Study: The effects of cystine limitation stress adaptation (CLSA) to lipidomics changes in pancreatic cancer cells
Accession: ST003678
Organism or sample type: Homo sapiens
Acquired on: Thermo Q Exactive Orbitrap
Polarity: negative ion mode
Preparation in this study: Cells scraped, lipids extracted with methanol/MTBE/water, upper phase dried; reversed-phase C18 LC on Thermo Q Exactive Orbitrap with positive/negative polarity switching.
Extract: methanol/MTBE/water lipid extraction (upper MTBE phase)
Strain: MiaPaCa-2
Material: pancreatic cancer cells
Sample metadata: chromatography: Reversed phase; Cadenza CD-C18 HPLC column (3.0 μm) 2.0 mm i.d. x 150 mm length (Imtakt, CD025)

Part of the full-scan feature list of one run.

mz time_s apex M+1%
296.8905 110 3.5e6 -
364.8781 110 3.1e6 -
228.9030 110 2.5e6 -
366.8752 110 2.1e6 -
288.8587 110 1.1e6 -
422.8367 110 1.0e6 -
286.8615 110 9.0e5 -
356.8460 110 8.5e5 -
558.8126 110 7.4e5 -
490.8236 110 7.3e5 -
560.8101 110 6.6e5 -
354.8491 110 6.2e5 -
248.9606 113 4.2e7 -
316.9481 113 3.2e7 -
180.9738 113 1.9e7 3
384.9357 113 1.9e7 -
306.9193 113 1.3e7 -
452.9232 113 1.3e7 -
238.9320 113 1.1e7 -
374.9069 113 1.0e7 -
442.8944 113 6.8e6 -
510.8816 113 5.3e6 -
308.9163 113 4.0e6 -
240.9290 113 3.2e6 -
376.9036 113 3.1e6 -
298.8875 113 2.5e6 -
170.9450 113 2.5e6 -
432.8657 113 2.5e6 -
500.8528 113 2.4e6 -
342.0882 113 2.2e6 -
434.8625 113 2.0e6 -
502.8497 113 1.8e6 -
636.8299 113 1.7e6 -
230.9002 113 1.6e6 -
358.0832 113 1.2e6 -
168.0674 113 1.0e6 -
264.9344 113 7.2e5 -
183.0670 113 7.2e5 -
492.8210 113 6.5e5 -
144.0464 116 8.4e5 -
305.1245 116 7.3e5 -
164.0726 116 7.0e5 -
147.0672 116 6.1e5 -
161.0828 116 6.0e5 -
241.1449 119 2.2e6 17
158.9794 119 1.9e6 11
211.0982 119 1.6e6 -
185.0826 119 1.1e6 -
175.0983 119 9.6e5 -
301.1296 119 7.0e5 -
273.1344 119 6.7e5 -
145.0879 123 6.2e6 5
189.1140 123 1.6e6 -
249.0229 123 1.4e6 -
289.1294 123 1.1e6 -
221.0824 123 7.5e5 16
201.1139 123 6.4e5 -
159.1035 126 2.8e6 9
447.1666 126 9.7e5 -
171.1035 126 9.7e5 -
269.1395 126 9.1e5 18
289.1659 126 7.0e5 -
431.1717 126 6.5e5 -
420.2510 129 6.8e6 24
173.1190 129 2.9e6 10
253.1447 129 2.2e6 20
295.1552 129 1.2e6 21
287.1865 129 9.0e5 -
374.2452 129 7.7e5 -
410.2221 129 7.5e5 29
227.1294 129 7.1e5 10
229.1448 129 6.3e5 -
187.1346 132 1.5e6 13
437.2411 132 8.1e5 24
228.1608 132 7.3e5 -
283.1916 132 6.7e5 -
309.1710 135 1.2e6 20
267.1601 135 6.1e5 -
293.1760 138 2.6e6 19
239.1292 138 1.9e6 18
431.1844 142 4.7e6 24
448.1744 142 7.9e5 29
527.2705 142 6.7e5 -
194.0828 145 1.4e6 -
390.2402 148 1.3e6 27
273.1707 148 9.1e5 13
351.1204 148 6.4e5 18
253.1811 148 5.8e5 -
388.1560 151 1.4e6 23
145.0516 154 1.9e6 -
394.2969 157 1.3e7 25
174.9569 157 9.1e5 -
485.2219 157 6.1e5 -
265.1480 159 1.5e6 13
215.1657 163 8.1e5 11
358.9768 168 1.2e6 16
312.9711 168 5.7e5 -
271.2280 176 1.0e6 17
269.2123 176 8.5e5 18
311.1690 181 6.6e5 16
248.9735 188 1.4e6 -
250.1451 198 7.4e5 16
524.2785 201 3.6e6 31
158.9763 201 7.0e5 -
325.1847 206 9.2e5 20
784.9991 206 7.0e5 22
422.3283 209 5.2e6 30
500.2787 214 5.6e6 29
293.1795 214 6.3e5 21
421.2237 217 9.5e5 23
526.2943 220 1.9e6 33
243.1968 220 6.2e5 16
299.2595 233 7.1e5 18
264.1606 235 2.6e6 16
158.9764 235 1.8e6 -
144.9244 235 7.9e5 -
297.2439 235 6.5e5 20
540.3307 265 1.0e6 27
158.9763 269 1.3e6 -
144.9244 269 8.2e5 -
681.3007 277 7.5e6 36
698.2906 277 7.7e5 38
528.3097 279 1.1e6 30
158.9764 283 6.6e5 -
316.2134 290 6.0e5 23
540.3307 293 5.2e6 27
478.2945 296 1.1e6 24
373.2602 296 9.6e5 22
478.3308 296 5.8e5 25
566.3480 301 2.0e6 28
409.3442 301 8.1e5 30
158.9764 303 1.7e6 -
423.2759 303 1.6e6 26
144.9244 303 7.5e5 -
452.2790 306 7.7e5 25
231.9320 320 1.2e6 -
478.2945 320 1.1e6 30
399.2759 332 7.4e5 32
524.3361 334 8.9e5 29
271.2280 334 6.9e5 21
526.3517 355 2.4e6 30
436.2840 361 1.2e6 24
158.9764 363 1.7e6 6
144.9244 363 7.1e5 -
327.2334 377 8.0e5 31
438.2997 379 2.4e6 22
158.9764 398 2.6e6 -
372.1252 398 8.7e5 21
370.2969 403 5.7e5 27
144.9244 429 7.4e5 -
375.2758 455 3.1e6 22
144.9244 463 7.2e5 -
401.2916 474 5.2e6 25
391.2628 474 6.5e5 -
568.3637 479 1.3e6 29
418.2818 479 6.3e5 27
375.2759 490 9.4e5 25
158.9764 496 4.1e6 4
144.9244 498 8.3e5 -
480.3101 509 1.6e6 26
144.9244 527 7.5e5 -
235.9265 531 6.2e5 -
552.3670 553 7.5e5 31
144.9244 561 7.2e5 -
929.3641 583 1.7e6 54
464.3152 599 1.2e6 26
466.3309 623 7.9e5 24
255.2332 645 7.2e6 18
158.9763 645 4.0e6 4
301.2387 645 3.7e6 16
173.0462 645 2.8e6 9
355.1587 645 1.8e6 27
273.0980 645 1.6e6 13
511.4736 645 1.4e6 45
231.9320 645 1.2e6 -
245.1032 645 9.5e5 9
419.1930 645 9.1e5 11
231.0878 645 8.6e5 -
435.1880 645 7.9e5 -
610.3937 645 7.5e5 49
273.1344 645 6.9e5 10
463.2189 645 6.9e5 -
316.9483 645 6.4e5 -
161.0464 645 6.3e5 -
407.1931 645 6.2e5 -
479.2142 645 6.2e5 -
375.1666 645 6.1e5 16
391.1617 645 5.9e5 -
345.1560 645 5.7e5 14
981.1835 648 7.7e5 -
400.1565 648 6.9e5 27
159.9765 648 6.3e5 -
281.2488 651 1.8e6 21
327.2544 651 8.9e5 18
403.3071 693 2.6e6 23
158.9763 715 3.1e6 5
231.0877 715 1.0e6 13
259.1187 715 8.5e5 15
157.0514 715 7.5e5 -
403.3070 718 2.6e7 24
393.2782 718 5.0e6 24
420.2972 718 4.7e6 24
145.0516 718 3.1e6 9
173.0462 718 2.7e6 8
723.5991 718 1.9e6 36
245.1032 718 1.0e6 -
143.0723 718 6.7e5 -
273.1344 718 6.2e5 13
287.1138 718 5.8e5 -
215.0928 720 1.1e6 -
231.9320 735 1.4e6 -
465.3050 751 4.7e6 32
389.2703 759 6.3e5 -
492.3464 786 4.5e6 27
409.3118 796 7.1e5 29
283.2643 815 1.3e7 19
329.2701 815 7.0e6 23
158.9763 815 3.4e6 6
173.0462 815 3.4e6 7
383.1901 815 2.6e6 -
273.0980 815 1.2e6 15
248.9607 815 1.2e6 -
245.1032 815 9.5e5 -
435.1880 815 8.2e5 -
231.0877 815 8.0e5 12
419.1930 815 6.8e5 -
161.0464 815 6.4e5 -
204.9736 815 6.3e5 -
231.9320 818 4.0e6 -
299.9194 818 2.0e6 -
780.5086 847 1.2e6 49
806.5237 847 6.3e5 48
562.3895 864 5.7e5 30
593.4073 875 1.2e6 32
717.5229 880 5.9e5 38
808.5399 886 5.9e5 47
231.9320 891 4.3e6 -
235.9264 891 2.0e6 -
249.9783 891 1.4e6 -
417.3017 894 9.7e5 29
836.5727 901 8.7e5 54
839.4998 910 8.6e5 41
820.5756 913 3.1e6 49
836.5728 916 8.7e5 -
667.2690 924 6.9e5 -
822.5339 929 5.9e5 66
922.5658 931 1.1e6 50
732.5222 933 1.0e6 49
657.2288 937 3.3e6 -
173.0463 937 1.7e6 7
204.9737 937 5.9e5 -
158.9764 940 1.6e6 -
772.5191 940 1.1e6 55
855.5097 946 5.8e5 44
798.5345 949 1.4e6 55
822.5339 958 1.8e6 47
898.5665 960 3.3e6 59
848.5516 965 6.5e6 49
924.5815 967 1.2e6 64
794.5603 973 2.0e6 -
761.5512 973 6.0e5 63
881.5245 979 6.1e5 46
810.5120 982 2.2e6 47
874.5668 988 3.7e6 54
760.5521 988 6.7e5 47
734.4792 992 6.0e5 44
760.4975 994 3.9e6 46
722.5016 997 2.1e7 44
900.5815 997 2.3e6 50
145.0516 997 1.9e6 -
719.5383 999 1.8e7 41
798.5342 999 3.0e6 57
748.5191 1000 3.6e7 47
816.5057 1000 8.8e5 33
926.5974 1000 5.8e5 -
824.5492 1002 8.0e6 54
878.5904 1002 1.1e6 61
774.5344 1006 3.6e7 47
842.5234 1006 1.0e6 39
745.5536 1008 2.0e7 46
786.5120 1012 1.5e6 58
564.4049 1012 9.1e5 37
904.6055 1012 7.3e5 54
836.5514 1012 6.2e5 -
850.5670 1018 4.7e6 53
812.5270 1018 9.0e5 -
862.5673 1018 8.1e5 57
235.9265 1018 7.4e5 -
876.5822 1021 1.9e6 56
907.5400 1021 1.3e6 46
710.4805 1021 8.0e5 55
881.5248 1023 9.7e5 48
800.5497 1025 2.3e7 50
736.4955 1025 8.9e6 47
832.5176 1025 1.6e6 55
868.5385 1025 7.2e5 52
762.5119 1028 1.9e6 -
660.4633 1028 1.1e6 40
716.5359 1028 8.2e5 -
686.4808 1030 6.1e6 41
231.9320 1030 4.4e6 -
806.5023 1030 1.1e6 -
778.5083 1030 1.1e6 -
235.9264 1030 9.3e5 -
249.9782 1030 8.0e5 -
159.0671 1033 1.2e6 -
678.3126 1033 1.2e6 -
824.5492 1036 8.2e6 50
763.5147 1043 9.4e5 -
721.5539 1043 6.6e5 -
788.5268 1046 7.2e5 -
951.5289 1046 6.6e5 -
883.5402 1048 8.3e7 54
826.5647 1048 8.7e6 51
712.4962 1048 5.6e6 50
158.9764 1048 1.5e6 -
204.9738 1048 6.4e5 -
833.5228 1051 2.9e7 48
857.5250 1051 2.9e7 49
685.2617 1051 7.7e6 -
909.5550 1051 4.4e6 55
838.5683 1051 3.4e6 46
231.9319 1051 2.2e6 -
812.5504 1051 2.1e6 48
736.5179 1053 9.2e6 46
807.5076 1053 4.8e6 51
762.5381 1056 9.6e6 46
733.5538 1058 1.4e7 41
788.5511 1058 8.7e6 48
736.4933 1061 2.5e6 38
758.5033 1061 2.0e6 52
754.5087 1061 2.0e6 42
708.5224 1061 1.7e6 39
383.3533 1061 6.6e5 -
810.5700 1061 5.8e5 -
732.4855 1064 3.3e6 46
780.5237 1064 8.4e5 61
876.5822 1066 2.6e7 53
745.5068 1066 1.6e6 41
902.5968 1066 8.2e5 74
769.5080 1066 7.4e5 58
694.4847 1068 5.7e5 -
859.5406 1070 4.2e6 53
738.5115 1070 1.7e6 49
719.4919 1070 1.1e6 63
850.5671 1073 3.9e7 55
814.5658 1075 4.2e6 50
750.5128 1075 1.9e6 44
918.5533 1075 1.0e6 64
774.5348 1077 2.5e6 52
808.5546 1077 7.1e5 -
700.4964 1081 2.1e6 44
758.5032 1081 1.5e6 45
784.5189 1081 1.1e6 44
674.4810 1081 6.2e5 -
554.4807 1087 7.2e6 37
836.5879 1087 1.5e6 39
750.5369 1087 1.4e6 -
720.5007 1087 6.0e5 -
856.5169 1091 7.1e5 -
788.5282 1094 2.7e7 51
580.4960 1094 5.6e6 36
885.5557 1094 3.6e6 49
747.5694 1094 3.1e6 38
810.5701 1096 4.1e6 54
897.5554 1096 9.6e5 -
840.5841 1096 8.2e5 65
736.4958 1096 7.8e5 -
762.5132 1098 1.9e7 48
726.5113 1098 6.1e5 -
852.5826 1099 4.3e7 52
878.5978 1099 1.2e7 47
869.5610 1101 1.2e6 83
826.5649 1103 5.8e7 48
847.5406 1103 9.3e5 54
636.2798 1103 7.9e5 -
802.5652 1104 1.0e8 49
671.4676 1104 7.2e5 -
750.5347 1107 9.6e7 46
1068.6762 1107 4.5e6 57
871.5409 1107 1.2e6 -
645.4523 1107 8.4e5 -
776.5500 1110 1.6e8 47
844.5403 1110 9.9e5 -
720.5011 1111 6.0e6 50
788.5282 1113 2.9e6 -
834.5687 1113 1.3e6 71
734.5145 1113 1.1e6 -
173.0461 1113 9.0e5 -
747.5691 1114 2.0e8 47
687.5423 1114 4.4e6 38
911.5705 1114 2.0e6 41
815.5575 1114 1.5e6 -
747.4998 1117 1.3e6 -
906.6213 1118 2.0e7 52
708.5007 1120 1.1e6 -
896.5697 1120 5.9e5 -
828.5803 1123 6.1e7 50
722.5166 1123 5.0e6 60
773.5867 1123 4.0e6 45
